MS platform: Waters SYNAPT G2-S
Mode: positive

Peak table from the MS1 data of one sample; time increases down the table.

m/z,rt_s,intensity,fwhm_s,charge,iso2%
203.053,99,5.5e2,6,-,-
211.917,99,5.3e2,5,-,-
463.066,99,4.9e2,9,-,-
400.041,100,1.7e3,29,-,-
479.045,100,5.1e2,5,-,-
295.987,101,9.8e2,9,-,-
363.043,101,9.2e2,11,-,-
438.033,101,8.4e2,5,-,-
327.936,101,8.0e2,20,-,-
292.989,101,6.8e2,20,-,-
196.057,101,5.8e2,30,-,-
263.070,101,5.4e2,7,-,-
122.013,101,5.0e2,7,-,-
321.055,102,1.9e3,7,-,-
239.019,102,1.7e3,9,-,-
212.035,102,1.4e3,13,-,-
387.056,102,1.3e3,6,-,-
321.079,102,1.2e3,9,-,-
381.037,102,7.9e2,8,-,-
289.050,102,6.2e2,13,-,-
302.077,102,4.6e2,6,-,-
200.103,103,6.4e3,5,-,-
189.074,103,5.8e3,5,-,-
289.089,103,5.6e3,8,-,-
246.108,103,5.4e3,7,-,-
377.104,103,4.6e3,12,1,-
393.022,103,4.5e3,5,-,-
115.037,103,4.3e3,5,-,-
279.106,103,4.3e3,7,-,-
332.135,103,4.0e3,4,-,-
295.047,103,4.0e3,5,-,-
208.070,103,3.7e3,5,-,-
260.124,103,3.5e3,5,-,-
378.150,103,3.2e3,7,-,-
419.024,103,2.7e3,6,-,-
233.087,103,2.7e3,5,-,-
350.145,103,2.7e3,4,-,-
319.099,103,2.5e3,7,-,-
140.082,103,2.5e3,5,-,-
303.068,103,2.4e3,8,-,-
115.050,103,2.4e3,5,-,-
349.109,103,2.4e3,7,-,-
275.072,103,2.4e3,12,-,-
230.051,103,2.3e3,5,-,-
383.057,103,1.9e3,7,-,-
569.166,103,1.9e3,6,-,-
245.062,103,1.7e3,7,-,-
236.054,103,1.7e3,7,-,-
219.084,103,1.5e3,5,-,-
216.098,103,1.5e3,6,-,-
249.063,103,1.5e3,6,-,-
103.023,103,1.5e3,5,-,-
435.109,103,1.4e3,7,-,-
368.155,103,1.3e3,5,-,-
497.013,103,1.3e3,6,-,-
392.135,103,1.2e3,6,-,-
323.095,103,1.2e3,14,-,-
347.096,103,9.3e2,13,-,-
187.058,103,9.1e2,4,-,-
322.062,103,8.8e2,11,-,-
419.118,103,8.5e2,14,-,-
299.074,103,8.3e2,6,-,-
405.039,103,7.6e2,16,-,-
339.042,103,7.3e2,14,-,-
255.064,103,6.6e2,10,-,-
277.090,103,6.4e2,11,-,-
229.071,103,5.4e2,7,-,-
405.073,103,4.5e2,12,-,-
318.985,103,4.5e2,7,-,-
279.075,104,4.6e3,7,-,-
172.067,104,3.1e3,10,-,-
403.046,104,2.7e3,8,-,-
315.051,104,1.8e3,5,-,-
335.096,104,1.7e3,11,-,-
376.156,104,1.6e3,5,-,-
287.024,104,1.4e3,11,-,-
281.041,104,1.1e3,26,-,-
379.031,104,8.8e2,6,-,-
435.001,104,7.3e2,18,-,-
348.071,104,7.2e2,27,-,-
287.040,104,6.7e2,11,-,-
301.090,104,6.4e2,15,-,-
308.095,104,6.1e2,8,-,-
460.149,104,6.1e2,8,-,-
331.098,104,5.8e2,6,-,-
187.044,104,5.6e2,8,-,-
317.025,105,2.1e3,32,-,-
303.016,105,9.1e2,7,-,-
327.019,105,8.6e2,20,-,-
286.091,105,8.6e2,14,-,-
343.051,105,7.1e2,22,-,-
476.127,105,6.9e2,6,-,-
321.114,105,6.8e2,19,-,-
204.006,105,5.8e2,8,-,-
284.110,106,1.2e3,7,-,-
295.992,106,8.5e2,9,-,-
201.993,106,7.1e2,13,-,-
369.945,106,6.9e2,12,-,-
381.032,106,6.6e2,9,-,-
283.082,106,5.7e2,11,-,-
